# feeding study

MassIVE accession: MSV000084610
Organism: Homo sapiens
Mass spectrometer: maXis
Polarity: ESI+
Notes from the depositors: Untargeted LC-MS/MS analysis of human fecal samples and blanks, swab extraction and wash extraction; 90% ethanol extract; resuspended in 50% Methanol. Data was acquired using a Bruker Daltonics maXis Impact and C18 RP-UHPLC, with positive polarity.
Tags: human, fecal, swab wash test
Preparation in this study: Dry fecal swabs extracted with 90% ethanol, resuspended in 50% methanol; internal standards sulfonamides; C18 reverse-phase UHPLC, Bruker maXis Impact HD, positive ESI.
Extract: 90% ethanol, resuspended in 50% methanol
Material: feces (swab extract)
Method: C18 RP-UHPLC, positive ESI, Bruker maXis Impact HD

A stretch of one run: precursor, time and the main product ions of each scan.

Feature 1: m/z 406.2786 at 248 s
m/z 177.1255|16; 155.1100|4; 146.1043|4; 134.0992|3; 133.0958|72; 131.0798|3; 124.0894|16; 111.0814|4; 102.0746|21; 90.0695|5; 89.0661|100; 87.0501|12; 80.0602|13; 73.0338|29

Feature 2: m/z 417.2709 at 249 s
m/z 221.1548|8; 177.1254|51; 166.1017|5; 144.0869|11; 134.0991|7; 133.0955|98; 131.0795|5; 124.0899|7; 102.0747|10; 90.0693|6; 89.0659|100; 87.0502|9; 80.0603|6; 73.0335|9

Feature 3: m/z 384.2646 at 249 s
m/z 348.2465|10; 258.1544|6; 257.1460|7; 180.1146|20; 177.1275|7; 138.1003|6; 133.0953|48; 124.0887|14; 102.0752|15; 90.0688|9; 89.0665|100; 87.0509|13; 80.0604|14; 73.0346|20

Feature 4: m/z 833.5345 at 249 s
m/z 833.5346|100; 830.5062|1; 133.0955|1; 89.0664|1

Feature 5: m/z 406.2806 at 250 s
m/z 221.1561|3; 177.1258|15; 146.1051|3; 134.0995|3; 133.0959|63; 124.0900|9; 120.0888|3; 102.0751|16; 90.0695|6; 89.0664|100; 87.0509|12; 80.0606|11; 73.0339|32; 58.0477|3

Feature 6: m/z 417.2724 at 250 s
m/z 293.1712|5; 221.1547|6; 177.1254|49; 166.1022|5; 144.0876|10; 134.1003|5; 133.0960|93; 124.0892|7; 102.0746|11; 90.0699|5; 89.0661|100; 87.0507|7; 80.0609|5; 73.0341|6

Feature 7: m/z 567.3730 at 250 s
m/z 564.8370|14; 564.3347|21; 287.1713|12; 243.1422|11; 199.1122|14; 195.1369|9; 177.1252|30; 155.0822|21; 137.0699|12; 134.0995|9; 133.0960|100; 111.0525|20; 89.0664|77; 87.0504|18

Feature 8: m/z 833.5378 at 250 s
m/z 833.5371|100; 830.5085|2; 829.5070|1; 586.3477|1; 133.0961|1; 89.0662|1

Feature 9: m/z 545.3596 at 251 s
m/z 243.1402|7; 199.1114|11; 195.1375|12; 177.1254|30; 155.0823|16; 137.0701|12; 133.0963|100; 131.0812|7; 113.0682|7; 111.0522|16; 99.0510|7; 95.0563|8; 89.0663|80; 87.0502|18

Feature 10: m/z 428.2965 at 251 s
m/z 177.1261|19; 155.1116|3; 146.1056|4; 134.0996|5; 133.0963|74; 131.0811|3; 124.0906|16; 111.0815|4; 102.0756|24; 90.0700|5; 89.0667|100; 87.0511|13; 80.0609|13; 73.0338|25

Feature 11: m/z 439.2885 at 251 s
m/z 375.2293|5; 221.1558|10; 177.1262|49; 166.1032|5; 144.0880|12; 134.0992|7; 133.0964|100; 131.0799|5; 124.0901|6; 102.0758|12; 89.0667|92; 87.0510|7; 80.0605|7; 73.0340|7

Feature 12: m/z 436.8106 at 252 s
m/z 435.2547|9; 287.1700|5; 221.1556|7; 177.1263|44; 144.0885|10; 133.0965|100; 131.0807|6; 124.0896|10; 102.0753|12; 90.0705|6; 89.0665|97; 87.0508|10; 80.0615|6; 73.0342|9
